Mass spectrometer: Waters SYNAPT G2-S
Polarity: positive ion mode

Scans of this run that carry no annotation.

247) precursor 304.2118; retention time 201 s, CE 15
50-100%: [304.212]
15-50%: [144.101, 209.874]
4-15%: [103.041, 105.988, 118.064, 129.081, 130.064, 136.040, 138.966, 145.097, 145.109, 148.991, 152.066, 157.090, 172.863, 173.854, 174.900, 198.025, 199.137, 203.076, 204.120, 207.876, 225.886, 226.169, 227.128, 230.035, 237.045, 241.839, 257.983, 263.882, 264.843, 273.822, 274.049, 293.884, 300.354]

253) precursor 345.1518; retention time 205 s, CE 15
50-100%: [345.156]
4-15%: [124.047, 133.179, 140.152, 146.994, 148.969, 149.095, 159.045, 159.114, 161.063, 161.096, 163.060, 165.071, 168.919, 171.119, 173.073, 175.895, 180.097, 187.046, 188.048, 193.923, 201.020, 219.015, 220.273, 222.030, 224.112, 225.910, 228.892, 232.993, 239.014, 241.155, 243.045, 248.013, 273.048, 294.835, 306.882]

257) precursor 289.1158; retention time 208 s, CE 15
50-100%: [289.117]
15-50%: [105.071, 106.047, 112.124, 126.970, 132.009, 143.051, 175.819, 176.982, 180.023, 184.987, 186.095, 202.087, 224.052, 233.144, 233.913, 235.184, 248.188, 258.068, 272.958, 284.982]
4-15%: [117.854, 119.089, 130.172, 159.093, 172.089, 185.995, 186.979, 200.946, 203.071, 207.911, 212.950, 231.944, 252.979, 253.758, 278.018]

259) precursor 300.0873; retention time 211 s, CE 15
50-100%: [154.076, 161.004, 193.101, 194.096]
15-50%: [102.955, 105.955, 109.029, 123.909, 131.037, 137.095, 138.967, 139.006, 139.973, 141.977, 147.018, 153.022, 156.958, 159.078, 163.124, 163.982, 165.069, 167.073, 181.054, 195.087, 196.016, 196.989, 209.098, 219.093, 221.094, 239.116, 252.942, 253.121, 258.058, 277.977, 291.177, 296.991]

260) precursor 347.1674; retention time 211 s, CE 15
50-100%: [186.025, 186.995, 202.016, 202.022]
15-50%: [105.070, 115.006, 139.111, 139.115, 158.998, 159.984, 159.998, 160.082, 161.003, 161.977, 163.113, 163.982, 173.058, 174.018, 181.063, 183.091, 184.007, 185.117, 187.994, 201.051, 203.019, 204.031, 214.945, 220.028, 228.894, 244.912, 264.854, 286.061, 295.095, 303.984, 311.027, 347.163]

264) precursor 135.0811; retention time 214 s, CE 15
50-100%: [110.984]

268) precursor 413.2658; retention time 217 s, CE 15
50-100%: [120.079, 120.082, 152.835]
15-50%: [176.109, 221.127, 236.171, 249.128, 269.005, 292.323, 395.214, 405.696]
4-15%: [121.082, 127.860, 137.023, 150.011, 159.090, 163.075, 166.085, 180.023, 189.025, 190.124, 203.890, 205.053, 236.164, 237.108, 240.988, 301.146, 303.141, 308.895, 309.854, 311.147, 311.826, 314.851, 324.964, 331.122, 369.846]

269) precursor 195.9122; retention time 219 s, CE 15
50-100%: [116.929, 128.062, 147.982, 149.975, 154.064, 161.022, 176.045]

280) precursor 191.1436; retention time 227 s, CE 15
50-100%: [107.046, 107.051, 108.959, 115.055, 138.068, 173.134, 189.069, 191.145]
15-50%: [119.086, 120.996, 135.043, 138.064, 150.985]

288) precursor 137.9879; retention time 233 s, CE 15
50-100%: [114.046, 117.352]

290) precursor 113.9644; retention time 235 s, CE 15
50-100%: [114.065]

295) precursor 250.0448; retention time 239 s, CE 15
50-100%: [132.903, 149.908, 150.915, 151.923]
15-50%: [123.011, 132.909, 150.904, 150.909, 167.861, 167.912, 167.921, 182.905, 185.932, 186.933, 191.937, 208.848]
4-15%: [111.013, 111.044, 119.088, 124.979, 129.072, 133.912, 134.894, 146.917, 161.059, 162.941, 165.058, 169.918, 169.934, 179.036, 179.914, 187.146, 190.935, 191.109, 208.941, 209.050]

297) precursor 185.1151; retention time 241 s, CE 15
50-100%: [100.933, 102.954, 112.110, 120.076, 125.133, 126.091, 133.127, 134.885, 156.006]
15-50%: [138.133, 170.024, 178.990]

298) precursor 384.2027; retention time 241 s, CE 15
50-100%: [384.205]
4-15%: [127.057, 131.087, 133.101, 138.100, 161.137, 165.057, 169.033, 169.105, 170.087, 180.026, 182.083, 189.086, 191.103, 205.016, 209.248, 211.134, 227.050, 227.116, 237.074, 241.986, 252.041, 263.211, 264.845, 268.902, 279.865, 282.896, 283.083, 291.774, 296.068, 300.131, 321.073, 322.974, 325.897, 343.808, 344.100]

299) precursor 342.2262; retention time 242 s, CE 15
50-100%: [115.899, 146.105, 169.088, 199.182, 207.073, 286.010]
15-50%: [135.113, 136.931, 137.171, 140.053, 141.068, 154.058, 155.882, 155.952, 156.013, 183.114, 187.094, 188.073, 199.178, 200.026, 208.120, 209.955, 217.063, 217.086, 222.032, 224.000, 227.117, 227.873, 238.033, 262.035, 262.846, 264.939, 278.004, 295.098, 308.126, 309.374]

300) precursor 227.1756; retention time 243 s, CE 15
50-100%: [167.916, 199.114]
15-50%: [105.036, 106.069, 111.963, 127.862, 131.084, 132.905, 144.924, 149.909, 152.911, 153.027, 181.099, 183.091, 187.046, 207.879, 212.067, 221.051]

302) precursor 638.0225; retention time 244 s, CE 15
50-100%: [145.060, 181.844, 214.082, 406.441, 440.091, 486.298, 543.330, 632.020]
15-50%: [102.120, 117.067, 133.062, 183.113, 193.094, 226.083, 259.143, 274.155, 286.153, 339.153, 358.155, 368.678, 391.134, 418.109, 445.214, 456.252, 468.292, 477.262, 501.271, 509.136, 525.320, 543.316, 554.304, 563.298, 577.808, 579.268, 606.762, 632.674]

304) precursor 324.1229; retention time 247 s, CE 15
50-100%: [209.876]
15-50%: [106.076, 123.080, 133.036, 134.884, 140.066, 151.914, 152.910, 160.995, 164.144, 166.931, 179.046, 180.024, 183.026, 197.049, 199.073, 203.070, 207.879, 209.869, 220.838, 226.942, 228.951, 230.240, 236.834, 240.021, 244.026, 251.142]
4-15%: [106.956, 117.935, 120.975, 160.990, 172.863, 176.973, 225.090, 286.031, 306.080]

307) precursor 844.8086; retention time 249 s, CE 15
50-100%: [183.150, 248.247, 260.800, 276.202, 286.172, 325.963, 400.147, 435.087, 512.607, 584.278, 622.255, 642.813, 661.116, 685.040, 762.586, 784.233, 808.854, 830.402, 830.881, 831.122]
15-50%: [145.037, 166.957, 177.077, 280.100, 333.362, 341.397, 351.360, 386.733, 394.204, 457.401, 486.859, 524.448, 527.787, 547.484, 780.195, 816.308]

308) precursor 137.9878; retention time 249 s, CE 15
50-100%: [115.052, 119.445, 133.359]
15-50%: [109.402, 115.279]

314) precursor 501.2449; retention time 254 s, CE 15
50-100%: [501.247]
4-15%: [151.076, 197.082, 325.063]
0-4%: [137.060, 154.065, 169.084, 176.993, 187.073, 201.052, 209.052, 221.015, 227.103, 236.039, 237.238, 261.109, 263.089, 266.038, 275.123, 276.934, 279.826, 293.134, 293.732, 326.983, 327.831, 350.169, 359.371, 426.044, 445.105, 457.242, 457.256, 458.256, 459.270, 491.244, 491.936, 494.158]

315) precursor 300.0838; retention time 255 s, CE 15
50-100%: [129.065, 153.020, 189.003, 209.876]
15-50%: [112.987, 112.999, 117.097, 140.874, 141.069, 144.107, 149.044, 150.831, 158.922, 164.019, 168.014, 174.001, 176.885, 181.060, 188.010, 188.865, 191.867, 193.099, 198.906, 201.924, 207.008, 207.879, 211.042, 217.963, 219.031, 228.066, 235.010, 238.896, 255.034, 258.056, 270.131, 281.048]

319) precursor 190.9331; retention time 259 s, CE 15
50-100%: [103.053, 110.963, 133.100, 170.916]
15-50%: [111.090, 121.079, 132.903, 136.045, 163.040, 179.074, 187.009]

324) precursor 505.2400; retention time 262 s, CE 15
50-100%: [505.237]
15-50%: [155.999, 156.020, 157.063, 157.158, 165.991, 204.174, 276.084, 278.016, 287.834, 312.121, 330.135, 331.078, 331.190, 331.197, 342.858, 363.765, 385.010, 403.102, 444.730, 452.655, 462.806, 467.884, 468.022, 479.421, 498.189]
4-15%: [115.058, 161.136, 195.008, 215.905, 265.126, 276.135, 313.071, 358.765, 393.781, 424.173]

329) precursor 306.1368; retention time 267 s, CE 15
50-100%: [206.085, 209.875]
15-50%: [104.059, 109.137, 112.964, 120.987, 124.007, 135.118, 143.085, 145.103, 151.044, 161.093, 166.087, 179.066, 183.084, 190.831, 191.033, 192.930, 205.103, 207.875, 207.882, 210.871, 222.024, 225.864, 227.886, 228.889, 229.136, 238.975, 241.100, 268.908, 286.926, 289.096, 292.045, 302.799]
4-15%: [209.795, 227.878]

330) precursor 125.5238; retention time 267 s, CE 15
50-100%: [102.049]

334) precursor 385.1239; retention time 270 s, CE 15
50-100%: [149.132, 154.032, 225.041, 248.963, 279.091, 353.102]
15-50%: [113.992, 116.065, 118.966, 123.013, 125.096, 126.937, 134.974, 135.115, 141.022, 141.961, 149.006, 169.955, 173.109, 188.986, 191.104, 200.147, 208.071, 209.112, 211.134, 212.932, 214.180, 226.112, 237.078, 252.988, 265.053, 280.940, 288.032, 305.108, 309.228, 364.302]

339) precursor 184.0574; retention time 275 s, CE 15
50-100%: [100.933, 117.070, 127.007, 155.062, 160.932]
15-50%: [119.050, 153.070, 161.029, 165.064]

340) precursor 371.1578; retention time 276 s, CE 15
50-100%: [134.063, 148.956, 186.067, 196.133, 221.047, 223.828, 278.800, 280.092, 290.834, 304.814, 312.791]
15-50%: [115.055, 120.973, 131.084, 135.079, 143.085, 147.994, 149.129, 195.066, 198.032, 206.994, 207.030, 219.990, 223.014, 237.869, 242.196, 277.015, 289.834, 296.855, 307.817, 355.114]

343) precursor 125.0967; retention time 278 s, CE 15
50-100%: [112.409]

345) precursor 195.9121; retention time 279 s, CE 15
50-100%: [104.048, 109.983]
15-50%: [106.063, 115.978, 132.968, 167.087, 191.089]

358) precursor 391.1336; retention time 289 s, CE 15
50-100%: [391.131]
15-50%: [149.024, 215.103, 263.054, 263.240, 288.254, 373.118]
4-15%: [118.974, 135.045, 148.046, 149.057, 149.974, 150.028, 154.913, 156.983, 170.086, 185.004, 186.019, 189.093, 216.018, 216.104, 236.996, 240.893, 253.962, 258.143, 279.036, 285.059, 289.992, 329.133, 331.108, 331.840, 359.095, 362.107, 371.693, 377.244, 378.117]

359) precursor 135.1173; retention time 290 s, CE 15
50-100%: [121.729]

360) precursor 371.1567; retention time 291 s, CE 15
50-100%: [122.037, 138.067, 185.065, 207.073, 208.037, 247.817, 253.157, 261.107, 271.815, 290.996, 294.835, 323.055, 368.100]
15-50%: [163.116, 173.999, 185.093, 197.079, 222.849, 223.940, 238.858, 241.795, 245.081, 257.259, 285.814, 287.826, 328.199, 348.962]

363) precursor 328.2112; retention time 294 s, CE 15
50-100%: [209.872, 227.884]
15-50%: [189.938, 210.876, 211.872, 231.822]
4-15%: [123.044, 128.895, 131.087, 147.121, 154.948, 157.898, 173.028, 175.041, 181.063, 189.866, 193.058, 195.090, 206.964, 211.148, 217.842, 223.061, 226.901, 228.884, 242.054, 247.893, 248.140, 249.831, 264.067, 266.846, 268.115, 273.130, 275.812, 286.875, 292.027, 328.210]

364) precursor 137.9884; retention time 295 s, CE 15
50-100%: [110.990, 115.055, 126.056]

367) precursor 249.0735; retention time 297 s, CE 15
50-100%: [132.904, 149.908, 167.917]
15-50%: [161.059, 165.071, 190.932, 203.106, 203.215]
4-15%: [104.967, 107.932, 120.080, 120.150, 128.942, 135.994, 145.068, 147.044, 150.904, 150.912, 150.917, 151.907, 153.942, 170.936, 176.893, 179.141, 185.008, 204.975, 205.068, 205.086, 209.081, 216.215, 216.981, 228.271, 231.786, 235.122, 241.967, 244.813]

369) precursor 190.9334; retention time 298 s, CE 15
50-100%: [103.057, 107.048, 111.898, 118.068, 123.086, 129.068, 152.063, 163.026, 189.075]
15-50%: [106.064, 109.903, 112.992, 165.070]

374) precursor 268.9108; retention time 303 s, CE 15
50-100%: [129.068, 132.906, 153.019, 155.072, 174.068, 186.019, 235.063]
15-50%: [121.918, 123.080, 132.011, 133.913, 141.074, 153.067, 162.062, 174.901, 187.028, 193.020, 195.081, 210.883, 217.098, 225.115, 228.895, 253.899, 263.969]

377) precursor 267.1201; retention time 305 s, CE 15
50-100%: [267.124]
15-50%: [111.012, 116.870, 120.998, 126.047, 128.909, 129.850, 134.989, 140.070, 152.805, 156.890, 157.888, 161.202, 164.920, 165.070, 165.938, 166.903, 169.902, 179.077, 181.169, 199.043, 202.874, 202.883, 204.099, 204.134, 205.147, 210.880, 211.121, 212.084, 221.120, 223.795, 236.819, 239.156, 246.882, 253.049, 254.195]
